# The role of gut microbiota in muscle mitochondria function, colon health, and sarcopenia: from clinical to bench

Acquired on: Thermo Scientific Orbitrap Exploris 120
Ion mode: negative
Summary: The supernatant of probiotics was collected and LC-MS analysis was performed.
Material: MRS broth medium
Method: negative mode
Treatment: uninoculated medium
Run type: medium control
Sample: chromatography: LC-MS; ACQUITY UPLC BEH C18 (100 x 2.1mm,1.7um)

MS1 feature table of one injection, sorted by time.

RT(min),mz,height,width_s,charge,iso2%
2.13,583.2,6.6e4,8,-,-
2.13,571.2,6.5e4,7,-,-
2.14,243.1,5.6e5,4,-,-
2.14,306.2,4.2e5,4,-,-
2.14,503.3,3.6e5,4,-,-
2.14,203.1,2.1e5,4,-,-
2.14,825.2,1.8e5,3,-,-
2.14,135.0,1.7e5,4,-,-
2.14,829.3,1.2e5,3,-,-
2.14,574.2,1.0e5,3,-,-
2.14,511.2,1.0e5,3,-,-
2.14,272.2,9.4e4,3,-,-
2.15,232.0,3.7e5,3,-,-
2.15,222.0,1.3e5,3,-,-
2.15,359.1,1.1e5,3,-,-
2.15,588.3,7.8e4,4,-,-
2.15,463.3,7.0e4,5,-,-
2.16,265.1,1.4e6,3,-,-
2.16,227.1,1.4e6,3,-,-
2.16,543.2,9.3e5,3,1,-
2.16,375.1,4.6e5,3,-,-
2.16,483.2,3.9e5,3,-,-
2.16,379.1,3.6e5,3,-,-
2.16,333.1,3.5e5,4,-,-
2.16,357.1,2.5e5,3,-,-
2.16,643.2,1.8e5,3,-,-
2.16,320.2,1.4e5,4,-,-
2.16,435.2,1.3e5,3,-,-
2.16,459.2,1.2e5,3,-,-
2.16,365.2,1.0e5,8,-,-
2.16,395.2,1.0e5,8,-,-
2.16,407.2,8.9e4,5,-,-
2.16,427.2,8.4e4,5,-,-
2.16,1191.7,7.8e4,10,-,-
2.16,396.2,5.7e4,3,-,-
2.17,314.2,9.6e5,5,-,-
2.17,551.2,6.7e5,3,1,-
2.17,504.3,3.7e5,8,-,-
2.17,171.0,2.9e5,7,-,-
2.17,465.2,2.8e5,3,-,-
2.17,327.2,2.7e5,3,-,-
2.17,252.1,2.4e5,6,-,-
2.17,387.1,2.0e5,2,-,-
2.17,573.1,1.6e5,5,-,-
2.17,453.2,1.6e5,3,-,-
2.17,411.1,1.4e5,3,-,-
2.17,620.3,1.0e5,3,-,-
2.17,519.2,9.0e4,5,-,-
2.17,438.1,8.5e4,5,-,-
2.17,292.1,7.7e4,5,-,-
2.17,569.2,6.1e4,3,-,-
2.18,201.0,1.4e6,4,-,-
2.18,190.1,4.4e5,4,-,-
2.18,616.3,3.3e5,3,1,-
2.18,385.2,2.0e5,4,1,-
2.18,621.3,1.9e5,4,1,-
2.18,448.3,1.3e5,3,-,-
2.18,570.3,8.2e4,12,-,-
2.18,360.1,7.6e4,3,-,-
2.18,302.1,6.5e4,7,-,-
2.18,157.1,6.1e4,5,-,-
2.18,441.2,4.6e4,7,-,-
2.19,364.2,5.9e5,5,-,-
2.19,378.2,2.2e5,4,-,-
2.19,274.1,1.7e5,7,-,-
2.19,518.2,1.6e5,3,-,-
2.19,413.3,1.1e5,5,-,-
2.20,376.2,6.4e5,3,1,-
2.20,277.1,3.2e5,11,-,-
2.20,78.0,1.4e5,3,-,-
2.20,137.0,6.6e4,31,-,-
2.20,682.3,6.4e4,3,-,-
2.22,300.2,7.9e5,4,1,-
2.22,273.1,4.8e5,3,-,-
2.22,348.1,4.1e5,3,-,-
2.22,289.1,1.5e5,9,-,-
2.22,355.1,1.4e5,5,-,-
2.22,586.2,6.5e4,7,-,-
2.22,288.1,5.3e4,8,-,-
2.23,212.1,5.3e5,3,-,-
2.23,237.1,4.7e5,3,-,-
2.23,172.1,3.0e5,7,-,-
2.23,429.3,2.4e5,5,-,-
2.23,145.0,1.8e5,3,-,-
2.23,218.1,1.7e5,7,-,-
2.23,236.1,1.7e5,4,-,-
2.23,393.2,1.3e5,5,-,-
2.23,248.1,7.7e4,4,-,-
2.23,337.1,6.6e4,5,-,-
2.23,601.4,4.8e4,3,-,-
2.23,596.2,3.9e4,6,-,-
2.24,312.1,7.4e5,4,-,-
2.24,134.0,4.9e5,5,-,-
2.24,261.1,4.3e5,3,-,-
2.24,372.1,4.0e5,4,-,-
2.24,439.2,3.4e5,8,1,-
2.24,154.1,3.1e5,3,-,-
2.24,234.0,2.9e5,5,-,-
2.24,451.3,1.3e5,5,-,-
2.24,641.4,1.2e5,4,-,-
2.24,599.3,9.9e4,6,-,-
2.24,108.0,9.5e4,3,-,-
2.24,297.2,9.1e4,5,-,-
2.24,118.0,5.2e4,12,-,-
2.25,482.3,5.4e5,3,-,-
2.25,97.0,1.9e5,3,-,-
2.25,663.3,1.0e5,3,-,-
2.25,352.2,9.8e4,3,-,-
2.26,222.1,1.7e6,3,1,4
2.26,405.2,1.4e6,8,1,-
2.26,572.3,1.2e6,3,1,28
2.26,164.1,1.0e6,3,-,-
2.26,457.2,9.3e5,3,-,-
2.26,286.2,9.2e5,5,-,-
2.26,731.4,5.5e5,3,1,-
2.26,471.3,4.4e5,4,1,-
2.26,501.3,4.4e5,5,1,-
2.26,528.3,3.2e5,3,-,-
2.26,353.1,1.3e5,3,-,-
2.26,716.4,1.2e5,3,-,-
2.26,524.3,8.9e4,9,-,-
2.26,284.3,8.6e4,15,-,-
2.26,582.3,6.2e4,3,-,-
2.26,460.2,5.2e4,5,-,-
2.26,428.2,4.8e4,11,-,-
2.26,446.2,4.6e4,6,-,-
2.26,576.3,4.4e4,7,-,-
2.27,279.1,1.8e6,7,1,-
2.27,188.1,1.4e6,3,-,-
2.27,111.0,1.1e6,3,-,-
2.27,197.1,9.6e5,3,-,-
2.27,208.1,8.3e5,3,1,-
2.27,419.2,5.6e5,3,1,12
2.27,505.2,5.6e5,3,-,-
2.27,304.1,5.2e5,3,-,-
2.27,450.2,3.1e5,3,-,-
2.27,550.4,3.0e5,13,-,-
2.27,521.3,3.0e5,3,1,-
2.27,323.1,2.7e5,3,1,-
2.27,647.4,1.6e5,3,-,-
2.27,449.2,1.5e5,3,-,-
2.27,430.2,1.3e5,3,-,-
2.27,96.0,1.3e5,3,-,-
2.27,661.4,1.3e5,3,-,-
2.27,263.1,1.2e5,5,-,-
2.27,152.0,1.1e5,5,-,-
2.27,363.1,1.1e5,3,-,-
2.27,375.2,8.5e4,4,-,-
2.27,159.0,7.9e4,4,-,-
2.27,543.3,7.7e4,4,-,-
2.27,531.2,6.7e4,3,-,-
2.27,398.1,6.6e4,6,-,-
2.27,264.1,4.4e4,7,-,-
2.28,184.1,1.7e6,3,-,-
2.28,540.3,1.4e6,3,1,9
2.28,507.2,5.1e5,2,1,-
2.28,556.2,4.9e5,3,-,-
2.28,745.4,3.3e5,3,1,-
2.28,448.3,3.0e5,3,-,-
2.28,257.1,2.4e5,4,-,-
2.28,469.2,1.8e5,2,-,-
2.28,426.2,1.3e5,4,-,-
2.28,182.0,1.0e5,5,-,-
2.28,434.2,5.9e4,5,-,-
2.29,254.1,2.9e5,3,-,-
2.29,183.1,2.4e5,5,-,-
2.29,290.1,1.4e5,4,-,-
2.29,226.1,1.3e5,5,-,-
2.29,468.2,1.3e5,5,-,-
2.29,570.3,1.1e5,5,-,-
2.29,629.3,7.9e4,2,-,-
2.29,649.4,6.6e4,5,-,-
2.30,259.1,1.8e6,6,1,-
2.30,270.1,1.9e5,5,-,-
2.30,253.1,1.9e5,7,-,-
2.30,455.3,1.8e5,7,-,-
2.30,218.1,1.5e5,4,-,-
2.30,350.2,1.5e5,5,-,-
2.30,399.3,1.3e5,5,-,-
2.30,394.2,7.2e4,9,-,-
2.30,615.3,4.2e4,3,-,-
2.32,303.1,7.4e5,3,-,-
2.32,317.1,7.4e5,3,1,-
2.32,174.1,6.7e5,3,-,-
2.32,159.0,2.8e5,3,-,-
2.32,414.2,2.1e5,3,-,-
2.32,302.1,1.8e5,2,-,-
2.32,333.0,1.1e5,3,-,-
2.32,551.4,1.0e5,10,-,-
2.32,325.1,8.8e4,3,-,-
2.32,297.2,8.1e4,5,-,-
2.32,644.4,6.8e4,5,-,-
2.32,354.1,4.2e4,7,-,-
2.32,560.3,3.9e4,5,-,-
2.33,213.0,8.6e5,3,1,-
2.33,266.1,3.7e5,5,-,-
2.33,444.2,3.7e5,5,-,-
2.33,167.0,3.5e5,3,-,-
2.33,887.5,3.5e5,5,1,18
2.33,248.1,2.1e5,3,-,-
2.33,123.1,2.0e5,3,-,-
2.33,301.2,1.7e5,6,-,-
2.33,238.1,1.5e5,3,-,-
2.33,192.0,1.4e5,4,-,-
2.33,278.1,9.9e4,7,-,-
2.33,412.2,9.2e4,4,-,-
2.33,510.3,8.7e4,3,1,-
2.33,447.2,6.3e4,3,-,-
2.33,383.1,5.6e4,4,-,-
2.33,474.2,5.0e4,3,-,-
2.34,216.9,1.7e6,3,-,-
2.34,218.9,1.9e5,3,-,-
2.34,568.3,6.5e4,5,-,-
2.35,558.3,5.6e5,3,1,-
2.35,170.1,4.8e5,3,-,-
2.35,362.1,4.1e5,3,-,-
2.35,176.0,3.7e5,5,-,-
2.35,200.1,3.2e5,3,-,-
2.35,189.0,1.3e5,4,-,-
2.35,145.1,1.1e5,3,-,-
2.35,364.1,1.1e5,5,-,-
2.35,554.3,1.0e5,3,-,-
2.35,503.2,8.6e4,3,-,-
2.35,477.3,7.1e4,3,-,-
2.36,221.1,1.4e6,3,1,-
2.36,160.1,3.7e5,6,-,-
2.36,198.1,3.6e5,3,-,-
2.36,459.2,2.2e5,3,-,-
2.36,100.0,1.7e5,4,-,-
2.36,463.3,1.6e5,3,-,-
2.36,485.3,1.4e5,4,-,-
2.36,381.2,1.2e5,5,-,-
2.36,457.2,1.0e5,4,-,-
2.36,515.2,8.2e4,3,-,-
2.36,613.4,7.7e4,3,1,-
2.36,329.2,7.7e4,4,-,-
2.36,443.2,4.9e4,3,-,-
2.36,627.4,4.4e4,3,-,-
2.36,720.4,4.3e4,3,-,-
2.37,187.1,1.4e6,4,-,-
2.37,359.1,3.3e5,3,-,-
2.37,544.3,2.7e5,3,-,-
2.37,518.3,2.0e5,3,1,-
2.37,413.2,5.0e4,6,-,-
2.37,294.1,4.2e4,7,-,-
2.38,300.2,1.8e6,6,1,8
2.38,312.2,1.3e6,3,1,-
2.38,642.4,9.4e5,3,1,-
2.38,431.2,6.6e5,3,1,-
2.38,249.1,5.9e5,3,-,-
2.38,425.2,4.2e5,7,-,-
2.38,452.3,3.8e5,3,1,-
2.38,171.1,2.2e5,7,-,-
2.38,375.2,1.9e5,3,-,-
2.38,532.3,1.6e5,5,-,-
2.38,348.1,9.1e4,4,-,-
2.38,548.3,9.0e4,3,1,-
2.38,295.1,7.6e4,3,-,-
2.38,475.2,4.9e4,6,-,-
2.38,598.4,4.2e4,3,-,-
2.38,361.2,4.0e4,14,-,-
2.39,229.1,7.3e5,4,-,-
2.39,173.1,3.6e5,3,-,-
2.39,109.0,2.9e5,4,-,-
2.39,79.0,1.9e5,3,-,-
2.39,346.1,1.8e5,3,-,-
2.39,423.2,1.7e5,4,-,-
2.39,593.3,1.5e5,3,1,-
2.39,159.0,7.9e4,3,-,-
2.39,253.2,5.1e4,8,-,-
2.39,466.2,4.5e4,6,-,-
2.40,439.2,8.1e5,4,1,-
2.40,223.1,2.7e5,3,-,-
2.40,193.1,2.2e5,4,-,-
2.40,478.2,9.8e4,8,-,-
2.40,379.2,8.8e4,6,-,-
2.40,797.4,4.1e4,3,-,-
2.42,161.0,1.4e6,4,-,-
2.42,255.2,5.6e5,17,-,-
2.42,365.1,3.3e5,9,-,-
2.42,203.1,2.8e5,4,-,-
2.42,494.2,2.4e5,3,-,-
2.42,377.1,2.3e5,2,-,-
2.42,336.1,2.3e5,3,-,-
2.42,320.2,2.2e5,3,-,-
2.42,583.3,1.4e5,3,-,-
2.42,355.1,1.3e5,7,-,-
2.42,363.1,1.2e5,3,-,-
2.42,165.0,6.6e4,10,-,-
2.43,272.2,3.0e5,5,-,-
2.43,208.0,9.0e4,4,-,-
2.43,269.2,8.3e4,6,-,-
2.43,353.2,6.9e4,5,-,-
2.44,557.3,1.3e6,3,1,-
2.44,262.1,3.5e5,3,-,-
2.44,633.3,2.4e5,3,1,-
2.44,443.2,2.2e5,3,-,-
2.44,600.3,1.1e5,4,-,-
2.44,395.2,1.0e5,5,-,-
2.44,589.3,4.1e4,3,-,-
2.45,183.1,8.4e5,3,-,-
2.45,210.1,7.0e5,13,-,-
2.45,347.1,4.5e5,3,-,-
2.45,442.3,4.4e5,5,-,-
2.45,429.2,4.2e5,3,-,-
2.45,477.2,3.4e5,3,-,-
2.45,619.3,2.8e5,3,1,-
2.45,291.1,2.8e5,3,-,-
2.45,544.3,2.7e5,4,1,-
2.45,427.1,2.7e5,2,-,-
2.45,546.3,1.3e5,4,-,-
2.45,500.3,1.3e5,7,-,-
2.45,585.3,9.6e4,3,-,-
2.45,641.3,8.4e4,3,-,-
2.45,416.2,8.2e4,3,-,-
2.45,517.2,7.9e4,3,-,-
2.45,460.2,5.5e4,5,-,-
2.45,617.3,4.1e4,7,-,-
2.46,512.2,5.9e5,3,-,-
2.46,271.1,4.5e5,5,-,-
2.46,540.3,4.3e5,3,1,-
2.46,247.1,2.7e5,3,-,-
2.46,579.3,7.6e4,5,-,-
2.46,641.1,6.2e4,8,-,-
2.46,533.2,4.5e4,3,-,-
2.46,597.3,4.1e4,9,-,-
2.47,284.1,1.7e6,6,1,-
2.47,287.1,2.0e5,8,-,-
2.47,417.2,1.5e5,3,-,-
2.47,514.3,1.1e5,6,-,-
2.47,479.2,1.1e5,5,-,-
2.47,599.3,1.0e5,5,-,-
2.47,523.3,9.6e4,3,-,-
2.47,611.3,7.9e4,5,-,-
2.47,319.1,6.9e4,9,-,-
2.47,398.2,5.9e4,5,-,-
2.48,296.1,1.2e6,5,1,-
2.48,349.1,2.4e5,5,-,-
2.48,196.1,2.0e5,5,-,-
2.48,539.3,4.8e4,5,-,-
2.49,174.1,1.8e6,5,1,-
2.49,380.1,3.7e5,5,-,-
2.49,459.2,2.4e5,9,-,-
2.49,354.1,2.1e5,4,-,-
2.49,289.1,1.5e5,9,-,-
2.49,278.1,1.4e5,7,-,-
2.49,159.0,1.1e5,9,-,-
2.49,491.2,1.0e5,5,-,-
2.49,715.4,8.0e4,3,-,-
2.49,590.3,6.3e4,3,-,-
2.50,468.1,1.6e6,5,1,9
2.50,381.1,1.2e6,5,1,13
2.50,326.2,9.0e5,7,-,-
2.50,464.2,7.7e5,5,1,-
2.50,373.1,6.2e5,4,-,-
2.50,274.1,5.8e5,3,-,-
2.50,389.2,3.9e5,15,-,-
2.50,454.2,3.7e5,3,-,-
2.50,745.4,2.8e5,3,-,-
2.50,486.3,2.7e5,5,-,-
2.50,281.2,2.5e5,67,-,-
2.50,476.3,2.3e5,7,-,-
2.50,551.3,1.5e5,5,-,-
2.50,341.1,1.3e5,5,-,-
2.52,361.1,6.1e5,2,-,-
2.52,223.1,6.0e5,3,-,-
2.52,390.2,3.1e5,9,-,-
2.52,270.1,2.8e5,4,-,-
2.52,237.1,2.7e5,5,-,-
2.52,305.1,2.1e5,8,-,-
2.52,260.1,1.7e5,5,-,-
2.52,644.4,1.5e5,5,-,-
2.53,248.1,2.4e5,7,-,-
2.53,337.1,2.3e5,5,-,-
2.54,437.3,1.1e6,5,1,-
2.54,371.2,9.8e5,4,1,-
2.54,441.2,9.8e5,5,-,-
2.54,506.3,9.0e5,9,-,-
2.54,343.1,5.1e5,5,-,-
2.54,414.1,4.7e5,4,-,-
2.54,436.2,3.7e5,5,-,-
2.54,204.1,3.5e5,5,-,-
2.54,513.3,3.4e5,13,-,-
2.54,787.4,3.3e5,3,1,-
2.54,212.1,3.1e5,8,-,-
2.54,601.4,2.3e5,2,-,-
2.54,136.1,2.0e5,4,-,-
2.54,153.1,1.8e5,5,-,-
2.54,356.2,1.6e5,6,-,-
2.54,327.1,1.4e5,7,-,-
2.54,463.3,1.3e5,5,-,-
2.54,526.3,1.3e5,5,-,-
2.54,132.0,1.2e5,5,-,-
2.54,527.3,1.1e5,12,-,-
2.54,626.3,1.0e5,5,-,-
2.55,480.2,1.8e6,4,1,-
2.55,234.1,1.7e6,5,-,-
2.55,300.1,1.4e6,6,-,-
2.55,322.1,1.4e6,4,1,-
2.55,387.2,1.4e6,7,-,-
